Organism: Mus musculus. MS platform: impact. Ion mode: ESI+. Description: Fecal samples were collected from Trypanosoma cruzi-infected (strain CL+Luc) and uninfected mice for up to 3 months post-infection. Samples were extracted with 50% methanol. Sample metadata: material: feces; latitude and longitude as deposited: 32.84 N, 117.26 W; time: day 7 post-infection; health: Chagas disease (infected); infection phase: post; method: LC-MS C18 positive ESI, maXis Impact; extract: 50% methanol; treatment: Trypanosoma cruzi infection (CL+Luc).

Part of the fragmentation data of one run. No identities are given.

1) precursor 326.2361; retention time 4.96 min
Mass       Height
=====================
133.106    999
324.236    906
86.102     752
135.122    515
132.107    508
149.138    412
159.122    354
93.076     347
151.117    297
131.090    277

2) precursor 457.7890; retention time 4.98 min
Mass       Height
=====================
389.253    999
355.265    170
149.100    169
447.240    129
431.264    122
387.234    109
159.121    93
429.231    82
121.106    64
161.138    60

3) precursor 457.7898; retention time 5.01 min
Mass       Height
=====================
389.253    999
149.100    220
447.245    182
355.267    150
159.120    110
390.256    109
145.105    91
161.136    86
387.239    83
455.251    82

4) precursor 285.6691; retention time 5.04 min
Mass       Height
=====================
224.129    999
215.124    684
206.118    386
233.135    285
200.118    169
159.122    167
187.111    162
197.113    125
196.115    114
105.075    109

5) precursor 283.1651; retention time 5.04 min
Mass       Height
=====================
224.129    999
215.124    790
206.119    458
233.134    375
159.121    224
145.105    186
187.110    170
196.115    169
105.075    148
197.112    145

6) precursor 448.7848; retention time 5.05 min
Mass       Height
=====================
447.245    999
355.266    652
429.234    570
445.229    452
446.236    366
159.123    244
427.220    244
356.270    236
411.225    220
161.138    192

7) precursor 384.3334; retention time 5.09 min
Mass       Height
=====================
348.294    999
365.320    503
349.296    318
72.087     175
366.321    135
121.107    85
330.284    74
95.091     68
107.091    64
133.106    63

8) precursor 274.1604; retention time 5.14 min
Mass       Height
=====================
224.129    999
215.123    896
206.120    388
233.137    292
196.097    279
159.123    240
200.119    231
161.137    227
147.123    203
145.106    200

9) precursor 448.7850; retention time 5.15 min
Mass       Height
=====================
447.245    999
429.235    368
355.266    258
159.122    117
430.238    113
446.278    88
356.270    77
411.223    71
161.138    66
147.121    61

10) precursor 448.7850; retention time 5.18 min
Mass       Height
=====================
447.244    999
429.235    346
355.266    288
159.123    126
430.237    98
147.121    97
124.081    94
446.277    88
356.270    82
145.107    82

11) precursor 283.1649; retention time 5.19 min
Mass       Height
=====================
224.129    999
215.124    793
206.119    396
233.135    268
159.122    216
196.097    163
105.074    157
95.091     156
145.106    146
197.113    135

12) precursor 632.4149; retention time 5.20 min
Mass       Height
=====================
632.416    999
355.265    562
447.245    492
536.239    348
465.254    296
429.231    202
356.271    180
373.278    168
337.255    156
629.356    136

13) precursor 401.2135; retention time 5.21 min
Mass       Height
=====================
222.189    999
280.176    595
308.172    500
262.183    275
239.152    264
223.191    169
246.190    158
154.037    157
381.312    141
145.067    131

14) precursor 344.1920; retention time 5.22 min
Mass       Height
=====================
239.150    999
222.189    335
139.025    128
240.153    116
223.189    104
240.200    96
344.192    89
155.149    87
258.155    67
95.091     57

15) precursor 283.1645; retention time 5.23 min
Mass       Height
=====================
224.129    999
215.124    667
206.118    376
233.133    241
95.090     188
200.119    154
159.121    151
161.137    132
145.105    126
203.106    108

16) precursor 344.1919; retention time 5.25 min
Mass       Height
=====================
239.150    999
222.190    412
240.154    155
139.026    145
240.201    130
187.042    120
155.147    103
223.178    103
81.075     93
95.090     74

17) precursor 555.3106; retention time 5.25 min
Mass       Height
=====================
555.311    999
189.169    171
130.055    170
333.210    117
144.107    109
85.034     90
119.091    86
164.043    69
122.032    63
553.298    58

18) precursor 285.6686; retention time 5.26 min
Mass       Height
=====================
224.129    999
215.124    577
206.119    394
233.134    318
159.121    167
200.118    153
161.136    121
145.105    120
196.101    111
95.091     108

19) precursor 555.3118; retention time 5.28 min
Mass       Height
=====================
555.312    999
130.054    198
189.168    172
85.034     138
144.107    127
333.209    127
119.091    110
553.296    68
122.032    66
133.106    61

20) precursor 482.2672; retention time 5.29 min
Mass       Height
=====================
335.193    999
353.203    657
176.111    455
289.195    414
317.182    276
188.147    203
158.101    184
336.196    171
354.208    112
245.169    106

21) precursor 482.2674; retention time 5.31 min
Mass       Height
=====================
335.192    999
353.202    764
176.111    301
289.193    293
317.182    260
336.196    165
188.148    128
354.205    111
158.101    111
290.196    72

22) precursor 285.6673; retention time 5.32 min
Mass       Height
=====================
223.121    999
224.129    681
214.116    538
215.123    496
232.126    418
205.110    248
233.134    236
206.119    213
196.100    201
159.122    198

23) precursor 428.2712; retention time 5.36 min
Mass       Height
=====================
355.267    999
356.270    279
373.277    242
411.224    195
247.172    111
159.122    109
213.168    92
147.121    90
161.137    89
261.189    67

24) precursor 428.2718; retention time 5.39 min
Mass       Height
=====================
355.267    999
356.270    282
411.225    171
373.278    121
213.168    85
245.157    76
159.122    70
147.122    67
199.152    63
161.138    61

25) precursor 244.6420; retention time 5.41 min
Mass       Height
=====================
224.129    999
105.075    470
170.082    419
107.091    415
97.973     323
215.124    309
206.118    299
169.075    253
145.105    251
115.983    251

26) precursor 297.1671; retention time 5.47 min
Mass       Height
=====================
123.048    999
203.116    675
174.095    481
154.079    366
232.136    185
153.070    184
134.063    177
191.064    137
249.105    136
125.061    125

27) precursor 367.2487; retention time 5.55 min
Mass       Height
=====================
367.248    999
334.316    145
351.336    108
119.092    106
135.123    98
330.278    85
365.270    80
133.105    64
81.073     61
109.106    61

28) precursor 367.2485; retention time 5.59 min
Mass       Height
=====================
367.249    999
365.271    257
365.320    196
365.233    144
348.290    141
334.313    141
147.120    118
131.091    99
72.087     92
161.137    88

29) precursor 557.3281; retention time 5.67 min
Mass       Height
=====================
557.328    999
335.225    383
555.312    380
85.034     251
130.091    150
144.106    146
336.230    115
164.043    82
121.106    71
122.034    57

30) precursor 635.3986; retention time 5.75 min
Mass       Height
=====================
635.399    999
563.378    183
564.380    58
536.234    11
565.384    8

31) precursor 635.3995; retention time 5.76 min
Mass       Height
=====================
635.399    999
563.378    226
564.382    70
565.383    11

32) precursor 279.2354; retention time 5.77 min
Mass       Height
=====================
225.137    999
95.091     579
170.083    546
135.121    490
81.076     439
271.125    417
107.091    413
161.137    405
109.106    370
147.121    366

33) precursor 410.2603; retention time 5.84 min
Mass       Height
=====================
309.261    999
355.266    846
145.106    648
159.121    328
157.106    313
147.122    296
337.257    263
161.138    259
215.182    248
133.107    246

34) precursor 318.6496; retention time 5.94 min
Mass       Height
=====================
282.031    999
204.001    534
222.009    511
264.021    452
246.012    345
256.054    302
145.104    290
238.045    230
159.123    184
220.033    184

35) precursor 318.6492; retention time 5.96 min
Mass       Height
=====================
282.031    999
264.023    598
222.011    522
204.002    360
256.055    313
238.043    249
145.105    224
202.022    206
300.042    204
240.021    199

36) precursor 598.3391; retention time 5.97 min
Mass       Height
=====================
162.060    999
208.065    949
355.266    859
190.054    670
146.065    541
356.269    263
311.142    183
297.126    159
209.066    116
163.063    101

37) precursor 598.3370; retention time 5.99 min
Mass       Height
=====================
162.059    999
208.064    812
355.267    748
190.054    574
146.065    385
356.269    199
297.126    166
209.067    125
311.141    106
163.062    90

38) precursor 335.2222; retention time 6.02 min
Mass       Height
=====================
151.080    999
335.223    215
191.109    139
152.080    75
333.215    62
95.090     61
135.121    56
160.035    51
177.093    50
333.173    48

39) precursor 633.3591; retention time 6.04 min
Mass       Height
=====================
633.359    999
130.092    104
85.034     103
563.379    100
144.107    98
411.256    61
274.115    58
183.070    49
131.090    39
145.106    36

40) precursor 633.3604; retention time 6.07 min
Mass       Height
=====================
633.360    999
563.377    155
85.035     103
130.091    92
144.108    82
274.113    70
145.105    69
411.256    65
131.090    58
261.143    56

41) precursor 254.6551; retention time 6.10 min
Mass       Height
=====================
225.137    999
107.092    782
170.082    668
109.107    654
105.075    647
95.091     628
119.092    571
123.045    447
93.076     441
217.079    441

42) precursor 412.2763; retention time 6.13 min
Mass       Height
=====================
357.281    999
358.285    200
147.122    177
161.137    175
135.121    156
215.183    151
149.137    134
395.228    133
261.187    120
119.091    118

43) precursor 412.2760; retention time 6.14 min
Mass       Height
=====================
357.281    999
358.285    255
147.121    198
135.122    172
149.137    171
395.228    167
161.137    162
247.174    152
121.106    149
275.203    126

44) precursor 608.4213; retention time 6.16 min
Mass       Height
=====================
357.281    999
449.259    404
358.285    290
431.248    180
467.268    154
447.243    138
450.262    118
468.274    59
432.251    48
359.288    46

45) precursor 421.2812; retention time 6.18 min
Mass       Height
=====================
149.101    999
119.089    135
189.131    114
107.091    105
201.171    97
149.139    90
357.280    87
133.106    81
121.108    76
199.152    64

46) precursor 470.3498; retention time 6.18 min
Mass       Height
=====================
470.350    999
85.035     370
277.218    305
144.106    146
379.249    138
135.123    130
121.106    128
278.224    88
149.136    82
449.261    79

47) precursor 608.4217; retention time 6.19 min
Mass       Height
=====================
357.282    999
449.258    425
358.285    294
467.270    221
431.249    182
447.241    111
450.264    102
165.096    102
432.250    79
468.272    55

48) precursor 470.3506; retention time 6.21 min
Mass       Height
=====================
470.348    999
85.034     423
277.219    385
121.106    225
135.121    182
431.253    155
449.256    153
468.278    145
144.106    134
147.119    114

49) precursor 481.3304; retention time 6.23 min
Mass       Height
=====================
481.331    999
306.282    204
307.286    88
397.272    79
184.078    74
437.265    58
149.101    37
450.265    32
432.251    29
479.282    24

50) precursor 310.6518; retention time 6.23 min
Mass       Height
=====================
266.037    999
248.026    562
238.042    362
220.032    318
240.057    254
230.017    224
222.048    215
123.050    164
202.022    153
186.027    146

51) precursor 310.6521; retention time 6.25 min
Mass       Height
=====================
266.037    999
248.027    538
238.043    432
220.031    370
240.057    271
202.021    242
230.017    223
123.049    198
222.047    154
267.042    152

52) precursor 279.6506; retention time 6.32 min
Mass       Height
=====================
184.077    999
125.005    690
240.103    306
86.102     293
154.946    277
104.112    272
131.006    244
198.972    244
225.138    232
180.963    180

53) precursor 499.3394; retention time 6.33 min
Mass       Height
=====================
499.339    999
497.312    805
497.805    319
461.290    202
461.792    109
333.244    52
479.314    38
462.291    34

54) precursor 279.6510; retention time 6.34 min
Mass       Height
=====================
184.077    999
125.005    574
136.936    285
198.971    283
86.102     259
154.948    246
180.962    215
119.090    184
162.951    168
240.104    167

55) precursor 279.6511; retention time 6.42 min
Mass       Height
=====================
184.078    999
104.112    577
125.005    293
180.961    270
136.936    243
131.007    237
198.972    235
112.996    226
216.982    224
154.946    204

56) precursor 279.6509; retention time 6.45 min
Mass       Height
=====================
184.077    999
104.112    570
198.971    312
112.996    308
125.004    307
136.937    298
216.983    283
154.947    253
172.957    244
180.962    232

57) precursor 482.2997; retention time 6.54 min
Mass       Height
=====================
482.299    999
308.298    543
446.285    259
149.100    193
446.794    161
201.100    118
131.074    107
189.132    87
447.290    86
479.280    65

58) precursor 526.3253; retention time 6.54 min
Mass       Height
=====================
526.325    999
490.314    384
490.815    280
131.075    73
491.317    73
165.095    69
201.100    68
184.079    58
230.120    37
259.141    34

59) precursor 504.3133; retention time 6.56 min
Mass       Height
=====================
504.311    999
468.301    312
468.803    165
501.357    155
502.362    137
131.074    96
184.078    81
469.306    80
230.119    56
195.009    47

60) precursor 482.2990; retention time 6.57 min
Mass       Height
=====================
482.299    999
308.299    542
446.290    255
446.792    129
309.301    110
131.076    79
149.101    78
230.122    64
479.275    52
184.077    42

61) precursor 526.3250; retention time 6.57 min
Mass       Height
=====================
526.324    999
490.314    249
490.814    187
491.318    97
131.075    74
165.094    66
269.166    40
142.031    33
201.101    27
184.084    25

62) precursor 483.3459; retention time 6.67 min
Mass       Height
=====================
483.346    999
481.329    148
308.301    10
121.107    9
157.108    8
241.157    8
149.100    8
309.303    7
441.341    7
446.285    7

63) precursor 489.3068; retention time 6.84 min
Mass       Height
=====================
489.306    999
487.378    306
122.032    116
453.297    109
486.368    104
453.799    67
105.076    28
117.076    24
419.181    23
164.040    21

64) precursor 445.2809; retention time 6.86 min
Mass       Height
=====================
445.281    999
149.101    462
409.272    312
189.132    248
425.338    129
181.084    117
165.097    115
201.100    114
159.123    110
145.105    104

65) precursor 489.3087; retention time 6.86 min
Mass       Height
=====================
489.307    999
487.379    247
453.802    77
453.297    63
486.366    58
117.096    36
122.032    34
460.306    33
151.080    24
347.178    23

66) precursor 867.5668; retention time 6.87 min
Mass       Height
=====================
867.567    999
795.546    28
131.075    15
796.549    10

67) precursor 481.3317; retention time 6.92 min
Mass       Height
=====================
481.331    999
317.248    220
104.112    176
184.078    152
187.041    106
125.005    54
318.254    52
165.095    42
240.102    35
86.102     34

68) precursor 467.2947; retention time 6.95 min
Mass       Height
=====================
467.293    999
149.101    192
465.293    150
189.133    100
292.300    90
438.293    54
447.262    46
293.309    45
149.141    41
95.092     39

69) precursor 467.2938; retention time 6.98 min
Mass       Height
=====================
467.296    999
149.102    266
465.298    206
189.132    172
292.307    86
155.015    82
109.108    60
161.134    54
133.105    52
310.316    52

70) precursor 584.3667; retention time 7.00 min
Mass       Height
=====================
584.368    999
548.356    274
548.859    193
131.074    129
549.360    86
519.328    21
133.090    19
103.081    19
259.142    17
132.078    17

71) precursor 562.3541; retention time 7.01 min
Mass       Height
=====================
562.353    999
526.344    282
526.844    155
131.075    122
527.344    70
230.120    35
527.852    23
259.139    21
103.081    19
327.182    17

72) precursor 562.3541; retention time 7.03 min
Mass       Height
=====================
562.353    999
526.345    259
526.844    150
131.076    82
527.345    75
230.122    48
103.081    38
527.850    28
201.101    24
559.359    19

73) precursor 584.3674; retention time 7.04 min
Mass       Height
=====================
584.367    999
548.359    213
548.857    128
131.076    75
549.356    45
555.369    25
259.142    21
117.097    20
175.140    18
177.120    18

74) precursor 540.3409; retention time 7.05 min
Mass       Height
=====================
540.341    999
504.330    93
504.833    83
131.076    40
505.331    26
117.096    23
511.328    22
361.185    14
103.080    13
175.136    13

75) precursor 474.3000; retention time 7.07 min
Mass       Height
=====================
474.300    999
438.292    389
438.791    234
230.121    82
201.099    81
439.294    79
139.029    63
131.074    61
175.150    48
165.095    41

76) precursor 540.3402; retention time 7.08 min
Mass       Height
=====================
540.341    999
504.329    57
504.827    33
117.096    31
131.075    28
511.344    26
497.365    20
419.229    16
505.339    13
361.181    11

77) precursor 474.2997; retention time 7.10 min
Mass       Height
=====================
474.301    999
438.290    258
438.789    190
439.295    69
165.093    54
201.101    54
230.124    50
259.136    46
131.076    42
149.099    38

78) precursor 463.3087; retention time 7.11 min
Mass       Height
=====================
151.080    999
131.075    232
149.100    203
152.083    146
461.279    108
95.091     106
191.112    102
135.121    94
460.334    92
327.179    84

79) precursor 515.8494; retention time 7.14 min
Mass       Height
=====================
514.260    999
489.332    663
482.319    586
317.160    510
513.353    510
491.278    440
117.095    370
513.317    351
375.196    342
103.044    336

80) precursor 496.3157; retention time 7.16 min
Mass       Height
=====================
496.314    999
467.312    56
155.016    53
116.076    42
184.078    38
467.811    38
494.357    29
493.324    26
98.989     24
460.308    23

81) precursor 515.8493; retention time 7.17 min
Mass       Height
=====================
513.358    999
513.319    766
482.315    762
514.266    635
514.337    484
513.286    417
201.101    364
131.075    357
117.095    323
133.105    285

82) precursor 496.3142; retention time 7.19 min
Mass       Height
=====================
496.314    999
155.015    57
460.302    44
467.312    41
184.078    33
493.293    33
86.103     26
389.219    26
447.259    23
147.123    23

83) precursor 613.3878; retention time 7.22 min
Mass       Height
=====================
613.386    999
577.378    268
577.877    174
131.076    121
578.380    83
117.097    38
578.880    38
103.080    37
201.101    21
403.233    17

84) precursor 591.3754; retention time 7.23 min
Mass       Height
=====================
591.374    999
555.363    224
131.075    165
555.864    134
556.364    58
103.080    28
555.304    24
175.137    20
589.373    20
230.119    18

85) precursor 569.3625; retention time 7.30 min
Mass       Height
=====================
569.362    999
533.350    35
117.095    30
540.360    27
533.854    24
165.095    21
175.135    19
477.273    12
131.074    12
361.182    11

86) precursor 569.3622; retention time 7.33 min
Mass       Height
=====================
569.362    999
533.346    22
540.361    22
117.094    18
477.265    17
361.188    15
165.096    15
175.139    14
533.851    13
103.045    13

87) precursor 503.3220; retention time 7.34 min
Mass       Height
=====================
503.322    999
467.312    379
467.813    313
468.317    98
131.073    75
122.031    58
501.364    48
500.383    43
164.042    32
159.125    31

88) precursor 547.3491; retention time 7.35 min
Mass       Height
=====================
547.348    999
184.076    46
487.284    33
103.043    32
104.112    31
511.338    21
433.240    20
175.138    20
523.339    19
117.097    18

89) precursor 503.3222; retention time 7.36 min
Mass       Height
=====================
503.321    999
467.310    370
467.813    231
501.354    161
468.317    101
131.076    74
122.031    67
164.041    40
331.213    31
194.107    28

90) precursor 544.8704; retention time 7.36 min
Mass       Height
=====================
487.282    999
518.346    756
511.335    743
543.367    644
117.096    637
433.244    621
175.137    591
523.336    560
103.042    548
375.200    530

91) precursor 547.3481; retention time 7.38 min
Mass       Height
=====================
547.349    999
184.078    101
487.279    49
104.113    36
518.350    35
511.335    28
236.078    27
545.350    22
103.044    22
523.328    22

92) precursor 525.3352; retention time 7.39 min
Mass       Height
=====================
525.334    999
184.077    703
104.112    146
341.306    61
489.323    46
496.332    44
185.080    41
86.103     36
125.005    35

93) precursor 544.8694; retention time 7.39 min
Mass       Height
=====================
511.336    999
487.285    808
117.096    740
375.206    726
543.357    723
523.332    638
518.844    578
543.326    535
236.073    482
541.352    468

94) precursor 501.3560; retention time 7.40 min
Mass       Height
=====================
501.357    999
467.308    126
499.377    105
467.811    77
499.331    53
468.319    27
131.076    25
498.325    15
175.137    14
498.362    14

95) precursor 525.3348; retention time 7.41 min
Mass       Height
=====================
525.334    999
184.078    425
104.112    101
496.331    58
341.310    47
496.839    46
175.139    22
389.222    21
506.361    20
125.006    19

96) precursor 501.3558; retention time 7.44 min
Mass       Height
=====================
501.357    999
467.309    278
499.378    144
467.812    130
499.317    61
498.369    44
122.032    41
131.075    37

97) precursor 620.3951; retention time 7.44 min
Mass       Height
=====================
620.395    999
584.384    207
584.888    155
131.074    145
585.394    53
117.096    40
617.396    29
617.437    25
259.141    24
321.241    24

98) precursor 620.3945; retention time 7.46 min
Mass       Height
=====================
620.395    999
584.383    149
584.884    114
131.075    110
585.389    57
353.205    48
103.081    28
189.114    22
233.178    19
617.412    17

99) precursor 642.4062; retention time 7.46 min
Mass       Height
=====================
642.409    999
469.367    172
606.397    126
165.095    114
131.074    85
606.899    60
470.370    52
117.094    34
607.394    23
199.025    21

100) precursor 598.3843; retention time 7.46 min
Mass       Height
=====================
598.382    999
562.373    170
131.075    114
562.872    110
563.377    39
175.139    35
103.082    20
233.177    18
569.882    17
279.229    15
